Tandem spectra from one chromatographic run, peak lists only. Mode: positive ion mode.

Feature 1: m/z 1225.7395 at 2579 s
[
1208.4916 | 8
1207.7692 | 100
1196.5785 | 8
1165.5844 | 25
1138.6318 | 24
1079.1100 | 22
968.9710 | 15
853.7400 | 7
833.3465 | 15
823.1490 | 13
558.9232 | 7
336.1432 | 6
]

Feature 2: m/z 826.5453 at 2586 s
[
808.6907 | 31
768.7567 | 36
767.6208 | 60
766.2057 | 10
741.5161 | 90
739.5112 | 100
712.5320 | 10
697.5178 | 10
643.6248 | 13
641.7989 | 16
573.4206 | 15
525.5247 | 14
184.9766 | 10
184.0777 | 30
]

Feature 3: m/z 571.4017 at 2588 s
[
563.2420 | 61
554.5728 | 68
553.5212 | 100
535.5244 | 15
534.7472 | 14
513.4267 | 23
511.5489 | 18
509.8213 | 11
508.6607 | 17
501.2914 | 10
495.3011 | 18
455.5265 | 14
436.9947 | 15
385.1156 | 11
]

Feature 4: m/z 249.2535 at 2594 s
[
164.9198 | 17
161.0964 | 22
132.1382 | 100
118.1225 | 32
]

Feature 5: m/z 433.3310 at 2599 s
[
415.4169 | 5
322.8855 | 3
320.9266 | 4
307.1691 | 27
293.1674 | 28
289.0876 | 100
275.0756 | 87
148.9599 | 8
141.0522 | 79
127.0338 | 65
99.0153 | 16
85.0323 | 40
]

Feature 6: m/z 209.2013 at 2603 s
[
192.2243 | 9
191.1306 | 100
182.1290 | 16
177.0394 | 9
168.1045 | 20
167.0805 | 19
163.1106 | 7
153.0566 | 20
151.1734 | 12
149.1261 | 10
137.1126 | 18
121.0705 | 17
111.1082 | 7
83.0021 | 5
]

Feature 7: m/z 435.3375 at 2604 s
[
377.4393 | 58
322.9963 | 83
309.2872 | 66
308.1782 | 30
291.1786 | 100
290.1434 | 50
277.1914 | 88
276.1226 | 34
275.1697 | 33
142.1031 | 53
141.1261 | 69
128.1364 | 60
127.1497 | 63
85.0918 | 67
]

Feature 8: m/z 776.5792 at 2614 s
[
759.8320 | 3
758.6630 | 24
689.5942 | 4
591.6412 | 24
184.0425 | 100
]

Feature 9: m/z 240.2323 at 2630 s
[
223.1340 | 100
222.1653 | 79
204.1517 | 28
198.1541 | 20
196.1583 | 35
195.1942 | 41
194.1778 | 14
182.1998 | 23
181.1849 | 78
156.0425 | 19
155.0536 | 42
152.1825 | 11
150.1397 | 27
141.0147 | 11
]

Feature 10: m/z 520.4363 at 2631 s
[
512.2378 | 4
503.4842 | 100
502.4953 | 64
477.2359 | 4
463.2796 | 6
462.4232 | 5
460.3671 | 4
446.4520 | 4
440.6607 | 4
435.1320 | 6
416.1900 | 4
415.2761 | 5
408.3950 | 4
263.1674 | 4
]

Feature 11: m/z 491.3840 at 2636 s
[
483.3018 | 11
474.3918 | 31
473.5336 | 100
472.9027 | 14
446.5206 | 24
445.4763 | 8
435.2892 | 10
433.5278 | 23
431.4705 | 22
403.2993 | 7
393.2509 | 7
352.7893 | 6
330.4054 | 11
269.1928 | 6
]

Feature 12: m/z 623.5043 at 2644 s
[
615.5191 | 14
605.6478 | 27
567.4756 | 54
563.4698 | 17
547.6034 | 19
500.5608 | 13
367.3479 | 30
339.4032 | 22
313.2431 | 100
297.3503 | 15
286.2966 | 14
195.0455 | 20
182.9740 | 23
142.9854 | 13
]

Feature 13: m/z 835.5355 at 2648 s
[
817.9443 | 7
776.7869 | 100
751.3716 | 9
750.3579 | 7
748.5371 | 58
738.8859 | 6
650.6978 | 12
623.7673 | 6
575.8742 | 6
504.3151 | 6
497.2935 | 7
481.3517 | 5
479.3060 | 11
184.0303 | 7
]

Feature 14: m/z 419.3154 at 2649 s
[
411.0732 | 20
402.3876 | 33
401.4381 | 54
383.4408 | 6
374.2899 | 10
373.3732 | 7
359.2912 | 12
293.2109 | 15
275.1008 | 100
165.1031 | 11
149.0106 | 53
141.1413 | 11
127.0190 | 54
113.1286 | 11
]

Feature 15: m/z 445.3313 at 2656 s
[
436.7552 | 7
429.1338 | 100
428.4678 | 17
427.3715 | 29
359.9967 | 5
307.2265 | 73
305.2041 | 13
289.0186 | 31
287.1749 | 13
275.2727 | 5
167.0537 | 6
141.0352 | 28
139.0288 | 37
85.0049 | 7
]

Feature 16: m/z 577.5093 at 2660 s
[
569.1604 | 23
559.6110 | 89
519.6024 | 42
517.2272 | 26
503.5995 | 43
322.4001 | 32
267.2587 | 26
266.2563 | 78
265.3019 | 60
248.2652 | 23
238.2675 | 85
237.2146 | 100
149.0930 | 22
135.0960 | 24
]

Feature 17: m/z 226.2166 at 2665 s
[
197.0897 | 14
184.1049 | 33
180.9427 | 15
180.2057 | 58
169.1047 | 15
166.1365 | 100
155.2048 | 12
143.1361 | 13
141.9261 | 14
138.0591 | 27
136.0758 | 15
124.1495 | 19
123.1115 | 16
97.1187 | 13
]

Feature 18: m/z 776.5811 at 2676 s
[
759.7971 | 6
758.6997 | 21
690.6151 | 6
689.6035 | 9
591.6167 | 35
512.5098 | 4
183.9878 | 100
]

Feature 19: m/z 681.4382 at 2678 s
[
663.5444 | 100
645.6551 | 14
645.0107 | 20
634.2491 | 15
625.8074 | 21
623.6440 | 41
621.5654 | 40
596.1371 | 15
583.9309 | 19
558.5895 | 17
555.2886 | 14
486.2910 | 15
419.3715 | 18
207.0688 | 16
]

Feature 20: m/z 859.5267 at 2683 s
[
841.6711 | 9
623.5462 | 5
617.7386 | 6
599.6443 | 100
598.6566 | 12
597.5908 | 8
577.5546 | 28
576.6153 | 8
575.6384 | 7
343.3347 | 4
285.0713 | 12
284.0764 | 22
283.0316 | 50
265.1161 | 4
]

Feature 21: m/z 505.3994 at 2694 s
[
497.0522 | 41
488.4373 | 17
487.4859 | 100
459.5396 | 8
449.1745 | 9
447.4319 | 17
445.4246 | 25
442.4582 | 8
431.3167 | 13
417.3607 | 7
407.4484 | 10
393.4174 | 9
337.2599 | 7
210.1698 | 8
]

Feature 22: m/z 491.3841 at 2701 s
[
482.7676 | 4
474.3529 | 15
473.4489 | 100
463.4397 | 5
455.5486 | 5
446.3759 | 33
445.0314 | 6
433.4395 | 12
431.5163 | 26
395.8146 | 4
389.4219 | 4
372.2679 | 4
165.0230 | 6
123.0735 | 5
]

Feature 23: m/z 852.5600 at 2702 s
[
835.8278 | 20
834.7982 | 13
794.6080 | 23
793.7453 | 42
792.7361 | 15
776.9031 | 16
767.6897 | 15
765.6465 | 100
744.0718 | 23
691.4692 | 14
689.8162 | 18
669.7963 | 11
286.9843 | 20
184.0096 | 22
]

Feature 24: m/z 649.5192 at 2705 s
[
632.6367 | 11
631.7704 | 29
613.6560 | 9
591.5515 | 15
367.2844 | 20
363.4198 | 47
361.3777 | 38
339.3286 | 100
265.3058 | 16
199.1926 | 10
187.1055 | 16
185.1499 | 11
171.1122 | 14
157.1120 | 11
]

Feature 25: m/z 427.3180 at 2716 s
[
410.4400 | 15
409.3522 | 61
385.4259 | 8
381.3915 | 5
371.3410 | 10
343.0028 | 4
315.2914 | 16
297.2788 | 4
287.2416 | 23
269.2252 | 100
189.0832 | 6
185.1523 | 12
129.0134 | 11
110.9719 | 4
]

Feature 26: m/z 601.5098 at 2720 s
[
584.4293 | 20
583.4445 | 15
557.9081 | 3
315.3047 | 51
314.3106 | 100
313.2858 | 62
271.3073 | 4
270.2447 | 4
269.3063 | 5
204.2384 | 7
]

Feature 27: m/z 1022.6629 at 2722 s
[
1004.7451 | 68
964.5287 | 11
962.0242 | 11
938.6274 | 7
937.5500 | 27
904.3441 | 14
903.5963 | 100
879.6007 | 9
860.5353 | 17
813.5379 | 6
536.5614 | 11
518.5596 | 23
428.8794 | 7
287.0247 | 6
]

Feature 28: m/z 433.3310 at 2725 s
[
415.6646 | 5
322.9692 | 6
321.0114 | 5
307.2594 | 16
293.2668 | 12
289.1304 | 91
275.0961 | 100
149.0055 | 35
141.0784 | 57
127.0391 | 46
85.0744 | 28
]

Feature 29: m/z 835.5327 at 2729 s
[
827.5787 | 13
818.6130 | 12
817.3671 | 23
790.0959 | 10
777.4870 | 12
776.6231 | 100
775.5330 | 7
750.6963 | 9
748.5317 | 54
747.7081 | 16
652.6418 | 14
650.5608 | 32
575.7275 | 20
184.0872 | 7
]

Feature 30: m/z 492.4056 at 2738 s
[
476.4294 | 4
475.4855 | 10
448.3936 | 100
447.5132 | 13
]

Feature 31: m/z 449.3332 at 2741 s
[
432.5195 | 10
431.4728 | 80
309.2472 | 100
308.2449 | 64
307.2852 | 23
291.1998 | 53
290.2206 | 51
289.2355 | 18
143.1475 | 10
142.1468 | 64
141.0758 | 48
123.0799 | 8
99.1363 | 12
83.0647 | 8
]

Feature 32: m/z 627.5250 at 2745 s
[
609.5728 | 7
596.0305 | 3
341.3481 | 69
340.3134 | 100
339.3257 | 54
270.2586 | 7
269.2749 | 3
203.1710 | 3
]

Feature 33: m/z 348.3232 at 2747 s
[
348.3253 | 100
341.2925 | 5
274.0225 | 5
273.8169 | 4
211.0417 | 4
182.8049 | 5
]

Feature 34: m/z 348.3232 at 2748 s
[
331.2640 | 23
330.3365 | 100
320.3485 | 22
313.2437 | 19
285.2644 | 21
245.0253 | 12
232.2563 | 14
217.0833 | 13
208.1617 | 22
196.1437 | 15
166.1572 | 20
164.1604 | 11
151.1011 | 30
86.0434 | 12
]

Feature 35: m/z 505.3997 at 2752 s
[
497.0075 | 32
488.4329 | 17
487.4191 | 100
477.4328 | 7
463.4950 | 9
462.5168 | 7
449.4424 | 5
445.4665 | 7
441.5202 | 6
386.3731 | 5
343.1452 | 6
277.0547 | 6
193.1672 | 5
130.1255 | 5
]

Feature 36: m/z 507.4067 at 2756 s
[
495.2995 | 7
490.5012 | 24
489.5080 | 100
461.4477 | 9
451.4065 | 13
449.4234 | 8
448.4424 | 17
447.3349 | 20
283.3444 | 6
271.1948 | 8
253.2188 | 8
225.0226 | 12
137.1649 | 9
132.0881 | 12
]

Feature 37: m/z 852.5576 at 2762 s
[
834.7774 | 24
818.8589 | 3
806.9205 | 6
794.8170 | 6
793.9307 | 8
792.8284 | 6
766.5739 | 6
765.6672 | 100
749.9243 | 3
735.0093 | 9
667.9524 | 5
606.8171 | 3
287.0079 | 5
184.0795 | 20
]

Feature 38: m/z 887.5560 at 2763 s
[
869.7062 | 6
627.6292 | 100
626.6203 | 27
625.6010 | 21
469.4806 | 3
341.2217 | 5
339.1752 | 5
270.2044 | 4
]

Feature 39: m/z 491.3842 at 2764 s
[
483.2729 | 7
474.5682 | 16
473.4840 | 100
455.5485 | 4
447.6632 | 5
446.4993 | 32
415.4816 | 4
393.4228 | 4
321.2650 | 4
281.3226 | 5
221.1720 | 6
211.1871 | 5
125.1065 | 5
123.0791 | 5
]

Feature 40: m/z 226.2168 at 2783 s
[
209.2456 | 32
208.1910 | 100
198.1701 | 23
184.1848 | 28
183.0774 | 14
170.1068 | 11
168.1447 | 19
166.1846 | 75
164.1052 | 26
141.0698 | 31
100.0777 | 19
87.1100 | 24
86.0635 | 67
58.0366 | 12
]

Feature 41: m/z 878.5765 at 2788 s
[
861.7505 | 29
860.7762 | 9
827.6896 | 9
826.5230 | 17
819.6874 | 13
816.5685 | 10
792.4279 | 19
791.7002 | 100
791.0697 | 7
789.8986 | 8
693.5176 | 8
597.4465 | 7
509.2556 | 8
287.0235 | 90
]

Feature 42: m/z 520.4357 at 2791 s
[
512.0165 | 5
503.5255 | 100
491.0838 | 4
479.3965 | 5
477.3247 | 4
476.6540 | 5
475.7502 | 8
464.5287 | 4
462.4289 | 6
447.3656 | 5
442.4746 | 3
324.3232 | 4
254.2427 | 3
218.1427 | 4
]

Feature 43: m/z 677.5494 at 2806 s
[
186.0776 | 12
185.0769 | 28
184.0733 | 100
]

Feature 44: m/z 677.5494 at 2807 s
[
659.6487 | 15
186.0297 | 15
185.0118 | 36
183.9861 | 100
]

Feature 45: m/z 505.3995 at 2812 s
[
497.6520 | 12
497.0016 | 14
488.5634 | 11
487.3716 | 100
461.4149 | 16
447.5158 | 7
445.4596 | 13
441.3386 | 8
432.4632 | 9
417.2937 | 8
403.3942 | 8
371.3526 | 19
319.2272 | 9
289.3351 | 8
]

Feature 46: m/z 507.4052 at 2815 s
[
490.6511 | 27
488.5921 | 33
477.6581 | 26
471.5109 | 53
462.4903 | 49
461.3386 | 58
448.4785 | 96
447.2931 | 27
409.3918 | 100
407.4105 | 36
253.2225 | 47
243.0901 | 28
225.0048 | 54
135.1151 | 28
]

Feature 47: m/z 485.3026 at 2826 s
[
468.5186 | 38
467.5077 | 100
450.5007 | 18
429.5131 | 8
425.4398 | 33
421.4837 | 14
401.3031 | 11
399.9935 | 16
390.3529 | 11
384.4042 | 15
359.3758 | 9
325.2865 | 8
321.0834 | 12
317.3627 | 8
]

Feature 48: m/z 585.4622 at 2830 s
[
576.2662 | 9
568.5943 | 88
567.5153 | 100
566.6069 | 8
539.4391 | 13
533.5403 | 11
527.4102 | 12
526.1402 | 11
502.7205 | 8
427.2199 | 56
395.2681 | 11
339.3972 | 9
293.3423 | 11
283.3343 | 12
]

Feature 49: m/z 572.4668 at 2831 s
[
563.5834 | 22
555.5140 | 60
554.4410 | 60
537.3644 | 24
529.5055 | 17
528.4783 | 10
527.6442 | 19
519.1462 | 10
516.5263 | 16
473.8836 | 11
433.3277 | 15
432.2724 | 16
425.4890 | 20
303.2706 | 100
]

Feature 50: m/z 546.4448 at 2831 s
[
305.1648 | 29
304.1624 | 40
303.1591 | 18
278.2193 | 15
234.1934 | 12
233.1897 | 8
210.1202 | 21
209.1171 | 17
167.0966 | 17
166.0942 | 68
165.0910 | 95
147.0801 | 11
122.0680 | 55
121.0646 | 100
]

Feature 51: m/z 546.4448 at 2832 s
[
529.4683 | 4
417.3183 | 3
305.1357 | 69
304.1403 | 100
303.1469 | 44
166.0807 | 3
165.0524 | 4
]

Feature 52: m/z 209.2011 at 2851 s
[
192.2053 | 16
191.1552 | 100
173.1858 | 11
168.1453 | 14
167.1870 | 17
163.1527 | 4
152.1322 | 5
149.1693 | 11
135.0946 | 5
133.0812 | 6
113.0285 | 7
103.1053 | 4
99.0326 | 7
]

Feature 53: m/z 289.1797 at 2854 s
[
272.2137 | 37
271.2209 | 100
243.2473 | 15
229.0695 | 27
228.2201 | 23
213.2054 | 18
205.1359 | 13
189.0197 | 14
179.0493 | 13
163.1260 | 10
114.0757 | 13
109.1181 | 16
107.0184 | 45
105.9931 | 63
]

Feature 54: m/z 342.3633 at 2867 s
[
279.3490 | 28
258.2850 | 38
257.2220 | 61
244.1036 | 41
238.3000 | 46
215.0029 | 56
210.0426 | 37
188.2256 | 100
174.1169 | 71
170.1948 | 34
159.2036 | 29
131.0804 | 58
127.0761 | 19
125.1058 | 26
]

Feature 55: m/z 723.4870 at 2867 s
[
664.4665 | 39
540.4748 | 100
518.4897 | 5
184.0735 | 31
146.9816 | 12
]

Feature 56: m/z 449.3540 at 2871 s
[
431.4372 | 12
309.1712 | 20
308.1926 | 21
307.2101 | 4
291.1375 | 100
290.1653 | 96
289.1701 | 51
149.0004 | 7
143.0786 | 15
142.0440 | 54
141.0208 | 75
99.0151 | 23
86.0419 | 10
85.0336 | 27
]

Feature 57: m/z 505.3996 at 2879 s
[
497.4152 | 48
488.5174 | 100
486.7505 | 53
471.4044 | 35
463.3998 | 28
449.3669 | 25
447.3557 | 31
446.3784 | 33
445.7772 | 48
431.5167 | 66
403.2582 | 25
308.2242 | 25
279.3095 | 28
151.1599 | 39
]

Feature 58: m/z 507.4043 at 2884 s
[
490.5433 | 18
489.5465 | 98
479.5745 | 4
462.2789 | 100
449.4280 | 8
409.4224 | 4
393.4110 | 4
385.3492 | 4
363.2503 | 4
253.1039 | 5
242.9449 | 7
241.1264 | 4
132.1726 | 7
]

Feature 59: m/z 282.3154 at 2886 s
[
282.3133 | 100
265.2718 | 53
264.1756 | 17
247.2615 | 29
246.2701 | 4
223.1631 | 9
222.1494 | 6
212.2070 | 4
204.9607 | 3
177.2077 | 2
138.0768 | 2
137.1701 | 3
133.0764 | 3
123.1655 | 3
]

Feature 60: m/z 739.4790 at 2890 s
[
721.6521 | 5
681.3275 | 6
680.5623 | 100
615.7398 | 5
603.7892 | 5
598.7167 | 7
556.6894 | 4
503.4529 | 12
457.3910 | 6
265.3179 | 7
]

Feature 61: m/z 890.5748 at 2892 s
[
873.7167 | 44
832.8043 | 96
830.6863 | 55
827.5119 | 38
826.6227 | 52
803.7366 | 100
751.2653 | 45
730.7955 | 58
725.0895 | 65
629.7809 | 69
628.6641 | 44
288.0642 | 37
287.0882 | 45
184.1295 | 50
]

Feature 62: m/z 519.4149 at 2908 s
[
510.7552 | 12
503.3098 | 5
502.3661 | 16
501.5227 | 100
474.5392 | 7
463.3214 | 13
461.7836 | 4
459.4421 | 14
445.3607 | 5
419.4894 | 5
341.0431 | 6
253.2827 | 4
209.2335 | 5
189.0869 | 4
]

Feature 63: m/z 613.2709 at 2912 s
[
596.3392 | 100
595.4134 | 21
340.0594 | 24
327.3415 | 4
239.1994 | 49
]

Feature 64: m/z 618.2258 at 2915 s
[
610.1286 | 17
601.4337 | 58
600.5219 | 87
599.6508 | 100
590.7303 | 14
582.0416 | 18
574.4423 | 27
559.5823 | 25
558.5175 | 15
557.1584 | 15
554.2796 | 19
545.7593 | 14
537.5483 | 22
308.2270 | 24
]

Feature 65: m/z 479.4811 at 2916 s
[
462.4121 | 29
461.4579 | 100
434.3665 | 42
193.0984 | 40
179.1171 | 28
165.0084 | 27
153.1383 | 27
151.0537 | 51
140.0483 | 17
137.0856 | 20
125.1227 | 27
123.0177 | 26
111.0383 | 29
109.0169 | 35
]

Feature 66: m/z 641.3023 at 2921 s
[
624.5082 | 16
623.3842 | 31
596.4713 | 9
585.5089 | 12
581.5759 | 5
565.5327 | 4
538.5809 | 4
517.4654 | 100
495.5416 | 18
355.3641 | 16
354.4111 | 23
353.3615 | 17
340.4091 | 4
147.1054 | 5
]

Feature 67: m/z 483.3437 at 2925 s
[
475.2027 | 11
466.4705 | 79
465.4811 | 100
437.8081 | 14
427.2629 | 11
398.3654 | 10
343.3040 | 42
330.2284 | 17
329.2438 | 67
323.3719 | 10
]

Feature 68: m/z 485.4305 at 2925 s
[
471.2938 | 13
429.2565 | 100
344.1868 | 16
330.1776 | 18
224.0132 | 13
153.0962 | 14
144.0257 | 13
]

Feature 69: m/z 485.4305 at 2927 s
[
469.2535 | 10
468.4731 | 60
467.4867 | 76
452.3853 | 7
449.3991 | 7
430.3577 | 28
429.3694 | 100
425.3969 | 8
421.5071 | 6
411.6997 | 6
349.3121 | 6
345.3577 | 8
330.2668 | 8
217.1465 | 11
]

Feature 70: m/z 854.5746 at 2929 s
[
834.5441 | 5
767.4585 | 100
717.7645 | 5
670.7573 | 6
599.8026 | 5
485.2015 | 12
463.2224 | 6
433.1816 | 5
291.0677 | 5
260.7138 | 5
234.1080 | 5
220.1730 | 5
201.1145 | 5
184.0733 | 84
]

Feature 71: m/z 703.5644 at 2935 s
[
685.6335 | 14
186.0618 | 8
184.9700 | 28
183.9799 | 100
]

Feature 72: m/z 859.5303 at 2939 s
[
617.5859 | 6
599.6111 | 36
577.5652 | 43
413.3633 | 3
282.9975 | 100
]

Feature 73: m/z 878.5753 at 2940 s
[
878.5629 | 100
863.6017 | 31
861.7938 | 21
860.9942 | 41
860.2966 | 13
819.9778 | 43
819.1534 | 37
800.7163 | 27
791.6784 | 84
787.3950 | 16
693.8418 | 15
607.2439 | 18
596.4041 | 17
577.6125 | 16
]

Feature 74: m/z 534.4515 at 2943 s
[
526.0358 | 21
517.5524 | 54
516.5805 | 100
503.1429 | 11
498.6669 | 9
489.4675 | 17
475.3359 | 11
474.4823 | 11
471.3799 | 6
461.4128 | 7
460.4038 | 10
447.5100 | 9
411.9935 | 8
387.2335 | 9
]

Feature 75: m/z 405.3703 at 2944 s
[
388.4042 | 24
387.4177 | 55
377.4371 | 8
369.4366 | 6
363.4263 | 5
360.4038 | 4
349.4096 | 4
321.2555 | 9
294.3060 | 9
293.3343 | 100
289.2026 | 4
255.2656 | 5
195.2048 | 5
123.1315 | 5
]

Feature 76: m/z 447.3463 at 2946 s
[
307.1830 | 25
289.0803 | 100
148.9660 | 12
141.0329 | 59
99.0534 | 12
85.0546 | 17
]

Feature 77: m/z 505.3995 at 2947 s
[
496.9982 | 25
489.4357 | 7
488.5557 | 14
487.5008 | 100
477.4636 | 5
473.5508 | 4
460.2932 | 12
449.7278 | 8
447.5237 | 12
445.5252 | 16
429.3350 | 5
407.3568 | 7
351.3735 | 5
293.1637 | 6
]

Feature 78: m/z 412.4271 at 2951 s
[
395.4844 | 57
394.4565 | 76
370.3356 | 6
366.7636 | 14
356.4223 | 5
352.4348 | 7
334.4154 | 5
301.1973 | 100
270.1938 | 5
267.2505 | 5
245.2901 | 5
227.1563 | 5
171.0185 | 12
123.0606 | 9
]

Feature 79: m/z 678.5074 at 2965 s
[
623.4840 | 10
340.4091 | 18
185.0043 | 20
184.0138 | 100
]

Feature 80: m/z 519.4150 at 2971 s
[
511.0201 | 6
502.4350 | 11
501.5072 | 100
500.4115 | 5
489.4810 | 7
474.5034 | 10
461.4718 | 8
441.3935 | 6
431.4166 | 5
392.7015 | 5
313.2549 | 5
263.2251 | 15
262.3257 | 12
221.2670 | 6
]

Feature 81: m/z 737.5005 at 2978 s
[
669.6391 | 4
656.4028 | 4
596.4758 | 16
552.5071 | 7
492.3795 | 4
340.3206 | 21
326.7355 | 4
237.1506 | 4
205.7923 | 4
185.0771 | 14
184.0733 | 100
123.1171 | 8
119.1456 | 4
104.1052 | 4
]

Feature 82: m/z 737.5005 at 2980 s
[
720.6691 | 7
719.6620 | 13
679.6900 | 14
662.6993 | 6
639.6705 | 9
596.6251 | 100
595.5695 | 14
553.6284 | 7
552.6544 | 76
551.7682 | 17
511.1287 | 6
198.1243 | 6
185.0573 | 6
184.0883 | 22
]

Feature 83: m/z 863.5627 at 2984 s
[
852.6238 | 10
846.6343 | 7
845.6687 | 33
836.4770 | 6
805.5243 | 7
804.6455 | 25
803.7372 | 15
765.6642 | 6
678.7016 | 65
677.8398 | 14
603.7756 | 100
581.3797 | 29
544.2704 | 6
539.8056 | 14
]

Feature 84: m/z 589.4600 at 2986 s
[
581.1374 | 5
572.6547 | 9
571.6868 | 100
532.7496 | 8
531.6328 | 68
529.4963 | 7
515.8015 | 6
501.4294 | 5
477.3997 | 8
475.6922 | 5
341.4148 | 12
327.2888 | 6
319.2975 | 5
251.3128 | 7
]

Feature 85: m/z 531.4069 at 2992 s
[
513.4600 | 50
345.2473 | 100
291.2460 | 28
273.1627 | 44
185.1223 | 4
167.1810 | 4
111.0629 | 7
]

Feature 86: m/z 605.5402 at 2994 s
[
587.7007 | 21
549.7238 | 10
549.0421 | 7
531.6896 | 16
530.6267 | 12
323.3482 | 14
322.3660 | 18
321.3306 | 14
267.2354 | 41
266.2469 | 100
265.2503 | 71
249.2963 | 10
247.2101 | 20
135.0132 | 11
]

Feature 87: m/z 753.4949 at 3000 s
[
736.6624 | 11
735.7700 | 26
719.8419 | 9
706.5455 | 9
695.6066 | 50
694.6215 | 100
693.3291 | 14
688.4320 | 9
655.6977 | 12
579.7272 | 11
570.5301 | 16
393.3610 | 9
379.4242 | 12
184.0493 | 24
]

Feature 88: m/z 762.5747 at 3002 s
[
744.7538 | 4
704.6845 | 34
664.6085 | 3
621.6990 | 28
577.6235 | 100
184.0317 | 21
]

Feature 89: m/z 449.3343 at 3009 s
[
433.1991 | 12
432.3041 | 10
431.4576 | 100
309.3396 | 33
308.3270 | 16
291.2137 | 91
290.2016 | 86
289.2949 | 37
148.9494 | 11
142.0518 | 59
141.0822 | 79
100.0965 | 15
99.1305 | 16
85.0413 | 31
]

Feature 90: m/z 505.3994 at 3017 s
[
488.6507 | 100
486.7995 | 22
463.4316 | 19
462.2603 | 18
460.5063 | 30
459.4581 | 22
447.3810 | 57
445.4577 | 35
434.8098 | 13
429.4887 | 15
351.3147 | 24
343.2367 | 16
281.2258 | 16
267.2048 | 15
]

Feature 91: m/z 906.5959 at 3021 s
[
889.8903 | 37
888.7950 | 47
848.6969 | 48
812.8090 | 24
807.9671 | 24
654.6270 | 26
646.8848 | 26
629.6557 | 28
628.6137 | 56
627.5094 | 100
429.1807 | 35
355.2182 | 37
341.3066 | 50
286.9945 | 27
]

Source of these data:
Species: Homo sapiens
Mass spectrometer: LTQ Orbitrap Velos
Study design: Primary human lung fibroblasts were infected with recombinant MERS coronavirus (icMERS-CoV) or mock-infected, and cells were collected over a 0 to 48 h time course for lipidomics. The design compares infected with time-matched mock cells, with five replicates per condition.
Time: 48 h
Method: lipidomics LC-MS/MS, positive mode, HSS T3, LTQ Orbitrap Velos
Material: primary lung fibroblasts
Treatment: mock infection (no virus)
Data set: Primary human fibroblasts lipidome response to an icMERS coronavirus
